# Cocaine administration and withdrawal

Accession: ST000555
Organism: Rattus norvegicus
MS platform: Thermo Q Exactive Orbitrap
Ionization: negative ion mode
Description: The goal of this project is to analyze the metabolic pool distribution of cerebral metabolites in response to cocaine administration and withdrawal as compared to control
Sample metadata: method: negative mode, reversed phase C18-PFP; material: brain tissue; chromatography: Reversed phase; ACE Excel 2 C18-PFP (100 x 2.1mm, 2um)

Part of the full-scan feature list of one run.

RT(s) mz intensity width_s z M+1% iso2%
131 374.2 1.2e4 3 - - -
131 502.2 1.0e4 3 - - -
131 298.1 1.0e4 2 - - -
131 324.2 1.0e4 3 - - -
131 443.3 9.6e3 2 - - -
131 381.2 9.4e3 3 - - -
131 375.2 9.4e3 2 - - -
131 667.0 8.4e3 3 - - -
131 527.2 8.1e3 2 1 38 -
131 281.2 7.9e3 5 - - -
131 653.3 7.8e3 3 - - -
131 680.3 7.5e3 3 - - -
131 669.1 7.3e3 3 - - -
131 788.3 7.1e3 4 - - -
131 376.2 6.8e3 3 - - -
131 621.5 6.8e3 4 - - -
131 670.1 6.7e3 4 - - -
131 535.2 6.2e3 2 1 53 -
131 570.4 6.2e3 4 - - -
131 386.3 6.2e3 3 - - -
131 162.0 6.1e3 3 - - -
131 582.0 5.9e3 4 - - -
131 583.1 5.8e3 3 - - -
131 883.4 5.7e3 4 - - -
131 765.3 1.5e4 2 1 61 -
131 265.2 1.1e4 2 - - -
131 505.2 1.0e4 3 - - -
131 464.1 9.2e3 4 1 35 -
131 506.2 6.8e3 2 - - -
131 370.2 6.2e3 3 - - -
131 483.3 5.9e3 3 - - -
131 679.1 5.9e3 3 - - -
131 760.2 5.9e3 4 - - -
131 328.3 5.4e3 3 - - -
131 520.3 5.4e3 5 - - -
132 420.2 2.0e4 2 1 26 23
132 500.3 1.5e4 4 1 38 -
132 580.1 7.5e3 3 - - -
132 288.1 1.1e4 3 - - -
133 654.0 1.6e4 2 - - -
133 297.1 1.4e4 2 - - -
133 660.3 1.0e4 5 1 56 -
133 959.4 6.0e3 3 - - -
133 735.3 1.0e4 2 - - -
133 378.2 8.7e3 2 - - -
133 584.0 7.7e3 3 1 58 -
133 727.1 6.5e3 4 1 59 -
133 218.2 5.8e3 2 - - -
133 454.2 5.6e3 5 - - -
134 417.3 1.2e4 2 - - -
134 227.1 7.3e3 4 - - -
134 217.1 5.4e3 2 - - -
134 458.1 1.8e4 3 1 46 -
134 461.2 1.5e4 4 1 41 -
134 771.0 1.2e4 3 - - -
134 730.2 8.9e3 3 - - -
134 368.2 8.4e3 4 - - -
134 729.4 7.4e3 6 - - -
134 719.2 7.1e3 9 - - -
134 399.2 6.4e3 5 1 30 -
135 866.5 2.3e4 2 1 41 -
135 358.1 2.0e4 3 - - -
135 607.3 1.2e4 2 - - -
135 606.1 1.1e4 2 - - -
135 374.2 9.8e3 2 - - -
135 460.2 8.5e3 4 - - -
135 525.3 6.4e3 2 - - -
135 608.0 2.0e4 4 - - -
135 367.2 1.7e4 2 - - -
135 469.1 7.9e3 2 - - -
135 663.3 7.1e3 2 - - -
136 455.1 1.0e4 2 - - -
136 271.1 9.7e3 2 - - -
136 326.2 9.2e3 2 - - -
136 521.3 8.7e3 2 - - -
136 576.1 8.3e3 2 - - -
136 641.3 7.1e3 4 - - -
136 282.2 2.7e4 2 - - -
136 411.2 1.0e4 3 - - -
136 283.3 9.2e3 3 - - -
136 285.1 9.1e3 2 - - -
137 600.2 6.1e3 3 - - -
137 784.2 3.7e4 2 1 39 12
137 423.2 2.8e4 2 1 23 -
137 311.2 1.6e4 2 - - -
137 516.3 1.5e4 2 1 30 -
137 332.2 1.1e4 2 - - -
137 354.1 8.0e3 2 - - -
137 396.2 7.7e3 7 - - -
137 721.3 7.0e3 4 - - -
137 450.3 5.6e3 6 - - -
138 784.1 2.0e4 3 1 71 21
138 397.3 2.0e4 2 1 34 -
138 192.1 1.4e4 3 - - -
138 384.2 8.6e3 2 - - -
138 188.2 8.4e3 2 - - -
138 269.2 5.8e3 4 - - -
138 255.2 2.1e4 3 1 21 13
138 388.3 1.0e4 4 - - -
138 932.3 1.0e4 3 1 73 -
138 425.2 9.4e3 2 - - -
138 329.2 6.9e3 2 - - -
139 299.0 1.4e4 2 1 21 17
139 328.1 1.1e4 2 - - -
139 831.1 1.0e4 4 - - -
139 287.1 1.0e4 2 - - -
139 417.3 6.5e3 3 - - -
139 550.3 6.4e3 2 - - -
139 511.2 6.2e3 2 - - -
139 348.0 5.6e3 3 - - -
139 506.2 5.4e3 5 - - -
139 358.0 1.6e4 2 - - -
139 233.1 1.3e4 2 - - -
139 658.0 7.6e3 2 - - -
139 376.2 6.9e3 2 - - -
139 617.1 6.1e3 5 - - -
140 258.1 3.6e4 2 1 13 -
140 608.2 1.9e4 2 1 25 13
140 265.2 1.1e4 3 - - -
140 303.6 6.9e3 1 - - -
140 281.3 6.5e3 2 - - -
140 244.0 6.2e3 3 - - -
140 616.3 5.5e3 3 - - -
140 418.2 1.4e4 2 1 28 -
140 977.1 5.9e3 3 1 85 -
140 149.0 5.6e3 5 - - -
141 221.1 5.4e3 3 - - -
141 373.2 3.4e4 3 1 27 -
141 477.2 2.5e4 3 1 27 -
141 343.1 8.8e3 2 - - -
141 666.2 8.3e3 3 - - -
141 395.2 6.1e3 4 - - -
142 248.0 2.0e4 2 - - -
142 668.3 1.7e4 3 - - -
142 963.5 1.4e4 3 1 61 -
142 971.6 5.6e3 1 - - -
142 963.2 1.2e4 3 1 70 -
142 272.2 1.0e4 4 - - -
142 310.2 7.6e3 3 - - -
142 535.2 5.4e3 4 1 50 -
143 326.1 1.5e4 3 - - -
143 706.5 1.1e4 3 - - -
143 394.2 1.0e4 2 - - -
143 468.2 1.0e4 2 - - -
143 743.8 1.2e4 2 1 36 -
143 325.1 1.2e4 2 - - -
143 383.3 8.9e3 3 - - -
143 327.2 6.1e3 3 - - -
144 267.1 2.6e4 2 1 13 -
144 444.2 1.9e4 2 - - -
144 445.2 1.5e4 2 - - -
144 648.2 1.5e4 2 1 45 -
144 624.1 6.4e3 2 - - -
144 466.2 6.0e3 3 1 47 -
144 852.2 3.0e4 2 1 53 24
144 458.1 1.1e4 2 1 32 -
144 279.2 7.2e3 2 - - -
145 370.2 1.7e4 2 1 23 -
145 368.1 1.1e4 3 - - -
145 874.2 7.2e3 3 - - -
145 284.2 5.8e3 3 - - -
145 260.1 3.5e4 2 - - -
145 572.2 1.1e4 4 1 40 -
145 170.1 6.1e3 2 - - -
145 843.0 5.8e3 5 - - -
146 373.1 1.9e4 2 - - -
146 708.2 5.4e3 4 1 70 -
146 224.0 3.2e4 2 - - -
146 288.2 2.4e4 2 1 18 -
146 192.1 8.9e3 2 - - -
146 165.1 8.9e3 3 - - -
146 471.1 7.0e3 3 - - -
146 802.2 6.2e3 3 - - -
146 314.2 6.2e3 3 - - -
146 253.2 5.5e3 3 - - -
146 261.1 2.2e4 2 - - -
146 580.2 1.7e4 2 1 33 -
146 249.1 8.3e3 2 - - -
146 507.2 6.8e3 3 - - -
146 504.2 5.9e3 4 - - -
146 431.1 5.8e3 3 - - -
146 456.1 5.5e3 6 - - -
147 506.2 1.1e4 2 - - -
147 275.2 2.0e4 2 - - -
147 549.2 7.2e3 3 1 38 -
148 576.2 1.8e4 2 1 43 -
148 227.1 1.7e4 2 - - -
148 457.2 9.1e3 2 - - -
148 468.1 9.0e3 3 1 38 -
148 479.2 6.4e3 2 - - -
148 578.2 5.8e3 3 1 38 -
148 273.1 1.9e4 2 1 19 -
149 297.1 9.5e3 2 - - -
149 417.3 9.5e3 2 - - -
149 410.0 1.3e4 2 - - -
149 302.1 9.1e3 2 - - -
150 690.1 2.0e4 3 1 43 28
150 402.1 1.6e4 3 1 33 -
150 363.1 1.6e4 2 1 27 13
150 932.1 1.1e4 2 1 34 -
150 931.4 9.1e3 2 - - -
150 870.8 6.8e3 2 - - -
150 351.1 2.8e4 2 1 30 12
150 450.3 6.6e3 2 - - -
151 502.3 1.1e4 2 - - -
151 245.1 1.0e4 2 - - -
151 515.1 9.6e3 3 - - -
151 954.3 6.3e3 4 - - -
151 126.1 1.6e4 2 - - -
151 341.2 6.6e3 3 - - -
151 279.2 5.5e3 3 - - -
152 284.2 8.1e3 4 - - -
152 897.8 6.8e3 3 - - -
152 221.1 2.5e4 3 - - -
153 144.0 1.3e4 2 - - -
153 214.1 9.0e3 3 - - -
153 543.2 2.5e4 2 1 34 11
154 427.3 7.8e3 2 - - -
154 388.2 5.9e3 3 - - -
154 698.9 8.1e3 3 1 50 -
154 429.2 5.7e3 3 - - -
154 619.0 9.8e3 2 - - -
154 265.2 9.4e3 2 - - -
154 259.1 8.9e3 2 - - -
154 385.2 8.9e3 2 - - -
154 302.2 6.7e3 3 - - -
154 407.1 6.6e3 5 1 34 -
155 373.2 1.4e4 2 - - -
155 215.1 9.2e3 3 1 21 -
155 901.0 7.6e3 2 1 53 -
155 478.2 1.4e4 4 - - -
155 657.3 1.1e4 2 1 39 -
155 841.2 9.5e3 4 - - -
155 206.6 6.0e3 5 - - -
155 453.3 5.8e3 3 - - -
156 576.2 1.6e4 4 1 52 -
156 441.1 9.4e3 4 1 32 -
156 829.1 9.0e3 3 - - -
156 708.1 8.4e3 2 - - -
156 512.0 7.4e3 2 - - -
156 729.3 6.1e3 3 1 65 -
156 500.2 5.7e3 3 - - -
156 271.2 2.7e4 3 1 17 -
156 436.2 1.4e4 3 - - -
156 841.9 6.2e3 4 - - -
156 851.2 6.0e3 3 1 69 -
157 353.1 1.7e4 2 - - -
157 226.2 9.4e3 23 - - -
157 288.2 8.5e3 3 1 22 -
158 795.7 3.4e4 3 1 47 21
158 780.7 8.1e3 1 - - -
158 752.6 8.0e3 2 - - -
158 824.2 7.4e3 3 1 59 -
158 826.2 7.1e3 2 1 66 -
158 123.0 6.8e3 2 - - -
158 877.0 6.6e3 2 1 43 -
158 800.4 6.1e3 3 - - -
158 830.6 5.7e3 2 - - -
158 411.1 2.7e4 2 1 26 26
158 795.9 2.5e4 3 1 64 28
158 803.2 2.0e4 2 1 74 28
158 823.1 7.1e3 2 - - -
159 501.2 6.3e3 3 - - -
160 576.2 1.3e4 2 - - -
160 381.3 9.0e3 2 - - -
160 319.1 6.2e3 3 - - -
160 819.4 9.8e3 3 1 45 -
160 342.3 6.3e3 2 - - -
160 978.0 5.9e3 2 1 44 -
160 387.1 1.7e4 2 1 24 -
160 485.2 6.0e3 4 - - -
160 871.2 5.9e3 3 - - -
161 271.1 1.5e4 2 - - -
161 337.1 6.7e3 2 - - -
161 344.2 6.5e3 3 - - -
161 504.1 7.5e3 5 1 48 -
162 486.2 2.1e4 2 - - -
162 373.2 1.6e4 2 1 19 -
162 571.3 2.4e4 2 1 34 13
162 916.3 9.3e3 4 - - -
162 522.2 8.7e3 2 1 53 -
162 435.3 8.2e3 2 - - -
162 502.1 7.7e3 5 - - -
162 471.3 7.7e3 2 - - -
163 860.2 1.5e4 3 1 56 -
163 916.6 1.1e4 2 - - -
163 883.0 8.8e3 2 1 58 -
163 293.1 6.3e3 3 1 33 -
163 436.2 3.0e4 4 1 25 17
163 860.8 1.5e4 3 1 79 -
163 338.2 1.3e4 10 - - -
163 511.9 8.7e3 3 - - -
164 851.1 3.8e4 3 1 54 -
164 355.2 2.5e4 2 1 23 -
164 206.6 2.3e4 2 - - -
164 309.2 8.8e3 2 - - -
164 601.9 3.0e4 2 - - -
164 873.0 7.9e3 3 1 56 -
164 304.1 6.9e3 3 1 27 -
165 837.5 7.8e3 5 - - -
165 345.1 6.8e3 3 - - -
165 380.2 3.8e4 2 1 26 8
165 242.2 1.9e4 2 1 18 -
165 486.1 1.6e4 2 - - -
165 467.3 1.4e4 2 - - -
165 837.1 1.1e4 5 1 67 -
165 334.2 7.7e3 6 - - -
165 859.2 6.4e3 7 - - -
165 839.3 6.3e3 3 - - -
166 230.2 1.7e4 2 1 17 -
166 800.5 8.6e3 2 1 80 -
166 845.2 7.5e3 2 1 65 -
166 359.1 1.4e4 2 - - -
166 372.2 7.6e3 2 - - -
166 360.2 6.0e3 3 - - -
167 556.2 6.3e3 3 - - -
167 723.2 8.5e3 3 1 61 -
167 323.2 6.4e3 3 - - -
167 827.1 5.6e3 4 - - -
167 911.4 1.7e4 2 1 85 17
167 388.1 9.5e3 2 - - -
167 370.2 9.1e3 2 - - -
167 305.1 6.3e3 3 - - -
167 389.2 5.8e3 3 - - -
168 736.2 9.2e3 2 1 61 -
168 722.1 7.3e3 2 - - -
168 410.3 2.2e4 2 1 29 -
168 531.1 9.6e3 2 - - -
168 349.0 5.9e3 2 - - -
169 263.1 2.5e4 2 - - -
169 379.2 1.3e4 2 - - -
169 359.2 1.6e4 2 - - -
169 865.3 5.6e3 5 - - -
170 642.2 2.0e4 4 - - -
170 574.2 8.8e3 3 - - -
170 229.1 8.2e3 2 - - -
170 515.2 5.8e3 8 - - -
170 522.1 1.2e4 5 - - -
170 515.4 1.0e4 4 1 38 -
170 653.0 9.2e3 2 - - -
170 794.5 6.0e3 4 - - -
170 458.2 5.3e3 3 - - -
171 445.3 7.6e3 7 - - -
171 794.1 5.3e3 5 - - -
171 206.0 1.8e4 2 - - -
172 699.1 1.8e4 2 1 52 -
172 835.3 7.6e3 2 - - -
172 168.1 5.8e3 3 - - -
172 350.2 2.9e4 2 1 23 27
172 340.2 2.6e4 2 1 21 16
172 267.2 1.1e4 2 - - -
172 238.1 9.6e3 3 - - -
172 281.7 8.8e3 2 - - -
172 324.3 7.5e3 2 - - -
172 279.2 6.7e3 3 - - -
172 354.2 6.0e3 4 - - -
172 807.0 5.6e3 5 - - -
173 640.0 2.2e4 3 1 32 -
173 388.0 2.1e4 3 1 34 -
173 318.2 1.4e4 3 - - -
173 660.0 1.2e4 3 - - -
173 860.1 1.1e4 4 - - -
173 494.4 9.8e3 2 - - -
173 495.1 7.5e3 2 - - -
173 386.3 6.8e3 3 - - -
173 870.1 6.7e3 2 - - -
173 476.4 6.7e3 3 - - -
173 441.2 6.7e3 3 - - -
173 863.0 6.5e3 4 - - -
173 343.3 6.5e3 2 - - -
173 278.2 6.3e3 3 - - -
173 664.1 5.7e3 4 - - -
173 667.6 5.7e3 2 - - -
173 552.0 5.7e3 3 - - -
173 500.1 5.6e3 2 - - -
173 666.2 5.6e3 4 - - -
173 980.7 5.6e3 4 - - -
173 985.8 5.5e3 6 - - -
173 309.2 5.4e3 2 - - -
173 625.0 5.3e3 3 - - -
173 641.9 3.3e4 3 1 26 29
173 622.2 1.8e4 3 - - -
173 332.2 1.7e4 2 - - -
173 623.1 1.7e4 2 1 41 -
173 518.3 1.1e4 4 - - -
173 912.9 1.0e4 2 - - -
173 437.1 9.5e3 2 - - -
173 855.1 9.4e3 2 - - -
173 700.4 9.4e3 1 1 59 -
173 970.9 8.9e3 3 - - -
173 917.9 8.3e3 3 1 38 -
173 637.2 8.2e3 4 - - -
173 659.3 7.9e3 3 - - -
173 439.0 7.9e3 3 - - -
173 370.4 7.8e3 3 - - -
173 482.2 7.2e3 3 - - -
173 946.2 7.0e3 4 - - -
173 669.2 6.8e3 3 - - -
173 244.0 6.7e3 3 - - -
173 895.8 6.7e3 3 - - -
